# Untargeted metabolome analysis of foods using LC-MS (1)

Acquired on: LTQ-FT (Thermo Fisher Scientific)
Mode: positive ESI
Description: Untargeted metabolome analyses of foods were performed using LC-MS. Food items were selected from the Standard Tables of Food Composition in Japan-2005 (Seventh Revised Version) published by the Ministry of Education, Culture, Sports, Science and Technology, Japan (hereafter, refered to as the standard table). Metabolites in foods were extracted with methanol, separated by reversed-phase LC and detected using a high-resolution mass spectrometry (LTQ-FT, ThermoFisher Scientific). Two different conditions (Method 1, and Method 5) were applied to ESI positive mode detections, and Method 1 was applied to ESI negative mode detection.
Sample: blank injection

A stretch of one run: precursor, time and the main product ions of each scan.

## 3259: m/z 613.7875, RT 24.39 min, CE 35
  328.0531 Th, 0.570
  455.0670 Th, 0.472
  539.5773 Th, 0.225
  571.8192 Th, 0.903
  573.1553 Th, 0.853
  585.7794 Th, 1.000
  592.7450 Th, 0.970
  595.1114 Th, 0.552

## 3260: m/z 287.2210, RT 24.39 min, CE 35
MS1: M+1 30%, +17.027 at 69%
  145.1371 Th, 0.352
  157.1804 Th, 0.083
  161.0476 Th, 0.094
  174.8553 Th, 0.335
  187.0044 Th, 0.271
  188.9720 Th, 0.260
  190.9991 Th, 0.098
  201.0269 Th, 0.082
  223.0927 Th, 0.196
  224.8976 Th, 0.214
  225.9774 Th, 0.169
  226.9478 Th, 0.208
  245.0093 Th, 0.231
  245.9307 Th, 0.227
  252.9972 Th, 0.079
  259.0176 Th, 0.384
  269.2089 Th, 1.000
  269.9739 Th, 0.102

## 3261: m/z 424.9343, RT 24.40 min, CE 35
  193.2040 Th, 0.182
  239.8415 Th, 0.112
  246.2711 Th, 0.238
  278.0455 Th, 0.104
  282.2571 Th, 0.205
  284.0973 Th, 0.231
  287.1892 Th, 0.204
  318.9313 Th, 0.256
  349.7681 Th, 0.108
  368.2431 Th, 0.369
  379.1464 Th, 0.380
  393.2965 Th, 0.081
  396.1641 Th, 0.409
  406.3289 Th, 0.506
  407.4622 Th, 1.000
  409.7877 Th, 0.728

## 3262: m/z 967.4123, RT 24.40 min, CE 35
  873.5617 Th, 1.000

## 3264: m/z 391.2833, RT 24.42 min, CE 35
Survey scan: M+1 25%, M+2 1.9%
  149.9614 Th, 0.369
  166.8097 Th, 0.293
  260.8318 Th, 0.196
  261.7717 Th, 0.201
  278.9042 Th, 0.414
  279.9635 Th, 1.000
  285.1599 Th, 0.131
  311.8841 Th, 0.102
  328.4040 Th, 0.089
  346.0671 Th, 0.058
  346.9370 Th, 0.082
  351.1022 Th, 0.135
  377.9270 Th, 0.055

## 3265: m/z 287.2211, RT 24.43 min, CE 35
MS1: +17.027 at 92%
  118.9374 Th, 0.140
  124.8672 Th, 0.047
  160.8016 Th, 0.132
  173.0805 Th, 0.205
  201.0428 Th, 0.071
  211.2580 Th, 0.075
  223.0573 Th, 0.143
  224.8220 Th, 0.090
  231.1824 Th, 0.107
  246.0777 Th, 0.063
  251.0239 Th, 0.070
  259.2828 Th, 0.076
  261.1516 Th, 0.073
  264.0807 Th, 0.138
  269.1277 Th, 1.000
  277.8051 Th, 0.043

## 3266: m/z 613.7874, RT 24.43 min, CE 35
  286.3265 Th, 0.622
  319.1928 Th, 0.293
  356.1907 Th, 0.230
  455.2179 Th, 0.554
  487.0092 Th, 1.000
  521.8823 Th, 0.292
  551.0601 Th, 0.371
  590.0450 Th, 0.602
  595.8165 Th, 0.182
  604.0862 Th, 0.687

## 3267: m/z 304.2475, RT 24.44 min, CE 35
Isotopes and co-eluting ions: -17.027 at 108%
  161.9991 Th, 0.061
  199.1685 Th, 0.097
  248.2027 Th, 0.054
  258.8856 Th, 0.456
  262.8425 Th, 1.000
  264.0084 Th, 0.221
  276.7581 Th, 0.133
  280.8012 Th, 0.141
  283.2422 Th, 0.151
  283.8606 Th, 0.118
  285.7552 Th, 0.271
  287.2476 Th, 0.695
  288.9611 Th, 0.077

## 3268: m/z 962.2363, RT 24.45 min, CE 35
  930.0315 Th, 1.000

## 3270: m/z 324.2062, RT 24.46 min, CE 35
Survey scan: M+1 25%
  268.1600 Th, 1.000

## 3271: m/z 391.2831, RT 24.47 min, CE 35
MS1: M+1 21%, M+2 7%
  148.8747 Th, 0.686
  149.8642 Th, 0.863
  167.0352 Th, 0.359
  261.9604 Th, 0.132
  279.0515 Th, 0.296
  279.9740 Th, 1.000
  375.3105 Th, 0.205

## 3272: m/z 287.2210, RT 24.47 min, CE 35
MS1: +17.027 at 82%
  99.8546 Th, 0.149
  162.8460 Th, 0.119
  164.9758 Th, 0.112
  167.0061 Th, 0.104
  172.9656 Th, 0.161
  174.9464 Th, 0.209
  177.0641 Th, 0.183
  187.1033 Th, 0.108
  199.0981 Th, 0.638
  203.2190 Th, 0.153
  217.0750 Th, 0.161
  222.9935 Th, 0.305
  225.1376 Th, 0.543
  227.0331 Th, 0.168
  255.1693 Th, 0.177
  266.7256 Th, 0.354
  269.0377 Th, 1.000
  270.0852 Th, 0.273

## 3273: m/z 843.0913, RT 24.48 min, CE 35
  739.3099 Th, 1.000

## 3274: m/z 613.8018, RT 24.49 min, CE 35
  174.7971 Th, 0.146
  287.1105 Th, 0.266
  327.9628 Th, 0.498
  338.2322 Th, 0.162
  426.0504 Th, 0.350
  541.9472 Th, 0.315
  550.3394 Th, 0.251
  564.4388 Th, 0.888
  571.6973 Th, 0.561
  596.8382 Th, 0.394
  604.8462 Th, 1.000

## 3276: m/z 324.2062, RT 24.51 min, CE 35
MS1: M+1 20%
  268.2039 Th, 1.000

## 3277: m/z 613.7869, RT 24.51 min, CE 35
  415.3613 Th, 0.558
  443.2662 Th, 0.899
  515.2235 Th, 0.354
  595.8069 Th, 1.000

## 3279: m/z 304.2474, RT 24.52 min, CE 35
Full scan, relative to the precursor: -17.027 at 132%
  182.9615 Th, 0.298
  259.0305 Th, 0.697
  263.0287 Th, 1.000
  287.0468 Th, 0.623

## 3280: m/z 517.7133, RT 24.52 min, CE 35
  287.0826 Th, 0.253
  322.8427 Th, 0.386
  374.2609 Th, 0.342
  458.1623 Th, 0.331
  459.1382 Th, 0.325
  481.8447 Th, 0.488
  488.0392 Th, 0.153
  499.4173 Th, 1.000
  503.1804 Th, 0.384

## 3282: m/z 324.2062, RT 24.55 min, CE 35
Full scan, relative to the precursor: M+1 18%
  268.1840 Th, 1.000

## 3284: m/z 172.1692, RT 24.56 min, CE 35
  130.9284 Th, 1.000
  153.9917 Th, 0.275
  154.8542 Th, 0.126
  162.8694 Th, 0.045

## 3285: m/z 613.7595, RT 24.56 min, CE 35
  244.3036 Th, 0.286
  281.0486 Th, 0.155
  332.3718 Th, 0.128
  356.1791 Th, 0.784
  415.3015 Th, 0.547
  455.0811 Th, 0.617
  473.1288 Th, 0.417
  536.3348 Th, 0.447
  552.7933 Th, 0.905
  586.5092 Th, 1.000
  595.4028 Th, 0.771
  597.7331 Th, 0.947

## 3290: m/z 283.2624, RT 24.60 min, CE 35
  88.9106 Th, 0.042
  95.0509 Th, 0.043
  109.1037 Th, 0.093
  125.0950 Th, 0.048
  133.0889 Th, 0.075
  134.9979 Th, 0.106
  149.0064 Th, 0.118
  165.0270 Th, 0.071
  169.0088 Th, 0.057
  176.9760 Th, 0.185
  185.0802 Th, 0.051
  241.1672 Th, 0.132
  241.7935 Th, 0.084
  247.2675 Th, 0.255
  265.2668 Th, 1.000
  268.1285 Th, 0.051

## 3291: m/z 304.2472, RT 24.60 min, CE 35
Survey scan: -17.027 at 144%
  218.0295 Th, 0.054
  262.9496 Th, 0.307
  263.9261 Th, 0.146
  274.1671 Th, 0.066
  286.7575 Th, 1.000

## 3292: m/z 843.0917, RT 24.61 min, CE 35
  718.9156 Th, 0.777
  804.3933 Th, 0.309
  806.9794 Th, 1.000

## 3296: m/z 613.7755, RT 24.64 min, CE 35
  411.3243 Th, 0.344
  550.1509 Th, 0.330
  577.6113 Th, 0.300
  596.3063 Th, 1.000
  604.4355 Th, 0.424

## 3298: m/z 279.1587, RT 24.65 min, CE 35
  166.9971 Th, 0.537
  201.0624 Th, 0.284
  204.8733 Th, 1.000
  261.0054 Th, 0.165

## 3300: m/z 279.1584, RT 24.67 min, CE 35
  147.1300 Th, 0.047
  148.9679 Th, 0.146
  166.9768 Th, 0.082
  204.8433 Th, 1.000
  237.8619 Th, 0.188
  243.1107 Th, 0.066

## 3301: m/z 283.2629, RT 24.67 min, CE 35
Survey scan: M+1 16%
  109.1045 Th, 0.060
  122.9209 Th, 0.043
  133.0017 Th, 0.096
  134.9560 Th, 0.049
  149.0578 Th, 0.069
  150.9430 Th, 0.067
  156.9944 Th, 0.067
  163.1216 Th, 0.111
  191.1329 Th, 0.060
  195.0426 Th, 0.059
  213.0918 Th, 0.098
  218.1754 Th, 0.046
  224.9620 Th, 0.046
  227.1368 Th, 0.046
  236.9384 Th, 0.050
  241.9647 Th, 0.060
  247.2056 Th, 0.235
  265.2040 Th, 1.000

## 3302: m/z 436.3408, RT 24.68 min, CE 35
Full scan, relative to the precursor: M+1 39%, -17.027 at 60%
  260.1361 Th, 0.045
  391.1219 Th, 1.000
  394.9705 Th, 0.093
  412.8687 Th, 0.049
  418.0653 Th, 0.098
  424.3708 Th, 0.055

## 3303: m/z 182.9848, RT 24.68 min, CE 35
  141.9224 Th, 1.000

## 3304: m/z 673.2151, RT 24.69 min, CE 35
  415.4492 Th, 0.683
  474.4282 Th, 0.207
  613.4405 Th, 1.000
  616.7111 Th, 0.661
  621.5015 Th, 0.227
  627.0756 Th, 0.646
  631.8087 Th, 0.316
  637.9177 Th, 0.207
  654.9909 Th, 0.988
  655.6205 Th, 0.227

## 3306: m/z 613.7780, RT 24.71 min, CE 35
  375.2681 Th, 0.201
  415.2006 Th, 0.894
  557.6335 Th, 0.338
  567.6618 Th, 0.530
  586.8696 Th, 1.000
  595.5501 Th, 0.261
  599.2465 Th, 0.731

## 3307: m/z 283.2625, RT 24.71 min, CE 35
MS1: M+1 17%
  133.0844 Th, 0.085
  176.9703 Th, 0.043
  212.8763 Th, 0.111
  228.9343 Th, 0.079
  237.1141 Th, 0.072
  239.0220 Th, 0.121
  241.1466 Th, 0.096
  241.9635 Th, 0.106
  247.3005 Th, 0.240
  265.3044 Th, 1.000

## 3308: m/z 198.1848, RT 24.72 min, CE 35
  68.8808 Th, 0.358
  71.9514 Th, 0.155
  81.0067 Th, 0.321
  82.8684 Th, 0.801
  92.9528 Th, 0.559
  95.0290 Th, 0.700
  97.0718 Th, 0.861
  99.9604 Th, 0.353
  107.0659 Th, 0.822
  110.9803 Th, 0.541
  113.9732 Th, 0.333
  120.9864 Th, 1.000
  123.9460 Th, 0.169
  124.9314 Th, 0.162
  128.0509 Th, 0.236
  157.0333 Th, 0.496
  179.9728 Th, 0.780
  181.1667 Th, 0.209

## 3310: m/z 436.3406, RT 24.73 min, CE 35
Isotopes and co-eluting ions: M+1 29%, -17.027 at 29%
  391.0417 Th, 1.000
  394.9202 Th, 0.171
  399.6812 Th, 0.079
  417.8803 Th, 0.105
  419.0112 Th, 0.143

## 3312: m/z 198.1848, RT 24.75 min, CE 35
  78.9361 Th, 0.238
  82.9497 Th, 1.000
  92.9877 Th, 0.546
  94.9867 Th, 0.561
  97.0091 Th, 0.987
  99.9880 Th, 0.614
  106.9401 Th, 0.199
  111.0694 Th, 0.433
  114.0225 Th, 0.414
  121.0616 Th, 0.619
  124.9670 Th, 0.205
  128.1258 Th, 0.320
  135.1186 Th, 0.211
  139.1757 Th, 0.220
  142.1893 Th, 0.213
  156.0474 Th, 0.251
  156.9148 Th, 0.566
  179.9396 Th, 0.614

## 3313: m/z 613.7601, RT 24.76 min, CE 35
  283.1510 Th, 0.259
  329.8856 Th, 1.000
  409.1204 Th, 0.342
  415.2932 Th, 0.144
  460.3881 Th, 0.472
  567.8324 Th, 0.228
  578.0856 Th, 0.504
  595.9531 Th, 0.769

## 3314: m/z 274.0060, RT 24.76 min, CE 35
  123.0600 Th, 0.143
  188.0384 Th, 0.103
  205.8377 Th, 0.057
  239.0811 Th, 0.107
  255.3141 Th, 0.174
  255.9865 Th, 1.000

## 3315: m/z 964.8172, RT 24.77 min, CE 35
  533.0466 Th, 0.679
  626.0884 Th, 0.433
  934.7108 Th, 1.000
  945.8083 Th, 0.841

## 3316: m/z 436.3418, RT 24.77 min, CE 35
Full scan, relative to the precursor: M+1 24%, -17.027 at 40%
  391.0244 Th, 1.000

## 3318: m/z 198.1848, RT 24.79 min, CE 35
  68.9738 Th, 0.502
  70.8828 Th, 0.150
  80.9510 Th, 0.306
  82.9655 Th, 0.780
  93.0348 Th, 0.480
  94.9171 Th, 0.301
  96.9703 Th, 0.857
  100.0035 Th, 0.250
  106.9813 Th, 1.000
  114.0917 Th, 0.404
  120.9808 Th, 0.531
  125.0061 Th, 0.168
  128.0591 Th, 0.235
  135.1755 Th, 0.204
  156.0513 Th, 0.235
  156.9659 Th, 0.325
  163.0240 Th, 0.216
  180.1235 Th, 0.344

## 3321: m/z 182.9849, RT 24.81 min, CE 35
  141.8330 Th, 1.000

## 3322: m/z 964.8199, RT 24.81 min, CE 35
  909.6638 Th, 0.282
  926.7075 Th, 0.337
  942.5491 Th, 0.214
  946.5296 Th, 1.000

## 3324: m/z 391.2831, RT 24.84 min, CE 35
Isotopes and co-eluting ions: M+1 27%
  149.0653 Th, 1.000
  150.1453 Th, 0.099
  166.9055 Th, 0.106
  260.7419 Th, 0.118
  279.1268 Th, 0.322
  280.0776 Th, 0.325
  351.0169 Th, 0.061
  370.0685 Th, 0.076
  374.7012 Th, 0.112
  375.7017 Th, 0.049
  380.1701 Th, 0.041

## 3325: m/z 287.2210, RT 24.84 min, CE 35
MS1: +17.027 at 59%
  125.1674 Th, 0.110
  149.1244 Th, 0.172
  165.1075 Th, 0.088
  174.8314 Th, 0.113
  177.0693 Th, 0.114
  189.8210 Th, 0.055
  198.7937 Th, 0.693
  201.0147 Th, 0.109
  223.1876 Th, 0.218
  224.9883 Th, 0.271
  231.2444 Th, 0.296
  241.2301 Th, 0.170
  241.9433 Th, 0.115
  245.9139 Th, 0.262
  247.0254 Th, 0.061
  259.2764 Th, 0.503
  269.1981 Th, 1.000

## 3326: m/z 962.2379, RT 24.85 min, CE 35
  607.2797 Th, 0.552
  873.0651 Th, 0.306
  935.4813 Th, 1.000

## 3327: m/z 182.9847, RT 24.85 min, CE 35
  141.8316 Th, 1.000

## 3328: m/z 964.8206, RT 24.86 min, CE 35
  374.0257 Th, 0.657
  625.0699 Th, 0.432
  929.3970 Th, 1.000

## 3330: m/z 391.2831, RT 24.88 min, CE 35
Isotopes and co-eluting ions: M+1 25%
  141.9675 Th, 0.052
  148.9920 Th, 0.845
  149.9736 Th, 1.000
  167.0263 Th, 0.307
  168.1779 Th, 0.173
  231.1749 Th, 0.137
  260.2692 Th, 0.161
  261.0307 Th, 0.144
  261.7405 Th, 0.170
  279.2443 Th, 0.195
  280.0461 Th, 0.695
  345.9618 Th, 0.081
  346.9860 Th, 0.095
  350.9064 Th, 0.333
  373.8031 Th, 0.063

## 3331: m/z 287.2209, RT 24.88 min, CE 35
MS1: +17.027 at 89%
  96.9897 Th, 0.075
  111.0766 Th, 0.050
  120.9706 Th, 0.145
  124.9040 Th, 0.058
  165.0583 Th, 0.106
  188.2067 Th, 0.358
  190.9671 Th, 0.078
  196.7834 Th, 0.137
  203.0154 Th, 0.079
  213.0573 Th, 0.050
  224.9768 Th, 0.147
  240.2380 Th, 0.112
  241.0010 Th, 0.326
  242.9300 Th, 0.056
  245.9075 Th, 0.341
  246.8634 Th, 0.106
  255.2238 Th, 0.091
  269.1521 Th, 1.000

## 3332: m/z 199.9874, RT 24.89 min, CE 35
  158.8116 Th, 1.000

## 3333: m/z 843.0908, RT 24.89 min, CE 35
  549.2329 Th, 0.211
  653.2200 Th, 0.354
  770.8099 Th, 0.216
  795.0438 Th, 0.393
  795.9895 Th, 0.516
  815.6945 Th, 1.000

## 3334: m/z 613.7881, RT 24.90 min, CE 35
  283.3285 Th, 0.750
  365.3897 Th, 0.349
  390.8904 Th, 0.239
  455.0375 Th, 0.198
  508.6165 Th, 0.198
  537.1674 Th, 0.436
  551.2474 Th, 0.495
  567.4809 Th, 0.363
  572.3397 Th, 0.483
  574.4077 Th, 0.830
  586.2280 Th, 0.173
  587.1521 Th, 0.244
  596.0638 Th, 1.000

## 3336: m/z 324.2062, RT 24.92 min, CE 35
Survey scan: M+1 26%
  268.1644 Th, 1.000

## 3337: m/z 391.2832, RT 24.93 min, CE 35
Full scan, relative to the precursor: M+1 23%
  148.9117 Th, 1.000
  149.9072 Th, 0.514
  166.9408 Th, 0.371
  167.8553 Th, 0.181
  208.1989 Th, 0.075
  259.0700 Th, 0.074
  260.7204 Th, 0.327
  261.7221 Th, 0.230
  278.9814 Th, 0.361
  280.0464 Th, 0.371
  346.7205 Th, 0.053
  373.9509 Th, 0.047
  375.8886 Th, 0.044
  382.9081 Th, 0.334

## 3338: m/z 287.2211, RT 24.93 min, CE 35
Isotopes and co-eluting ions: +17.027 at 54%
  213.1151 Th, 0.169
  227.4612 Th, 0.115
  269.1940 Th, 1.000

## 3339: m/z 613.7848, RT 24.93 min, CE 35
  349.7509 Th, 0.880
  397.4374 Th, 0.743
  415.2311 Th, 0.361
  455.2114 Th, 0.727
  473.1069 Th, 0.297
  508.2646 Th, 0.224
  564.4233 Th, 0.370
  575.8367 Th, 0.205
  584.9560 Th, 0.816
  599.5244 Th, 1.000

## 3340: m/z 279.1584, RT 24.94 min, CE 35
  112.9209 Th, 0.063
  149.0332 Th, 0.149
  166.9301 Th, 0.236
  204.1677 Th, 0.109
  204.9170 Th, 1.000
  261.0757 Th, 0.231

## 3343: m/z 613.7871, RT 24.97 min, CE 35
  175.1149 Th, 0.690
  397.2393 Th, 0.324
  415.3759 Th, 0.326
  455.2434 Th, 0.559
  518.3943 Th, 0.679
  567.1627 Th, 0.223
  568.1264 Th, 0.368
  571.8056 Th, 0.347
  575.8655 Th, 1.000
  597.0228 Th, 0.678

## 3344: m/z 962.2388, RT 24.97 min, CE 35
  797.7706 Th, 1.000
  882.3959 Th, 0.103
  915.1240 Th, 0.115
  943.7644 Th, 0.605
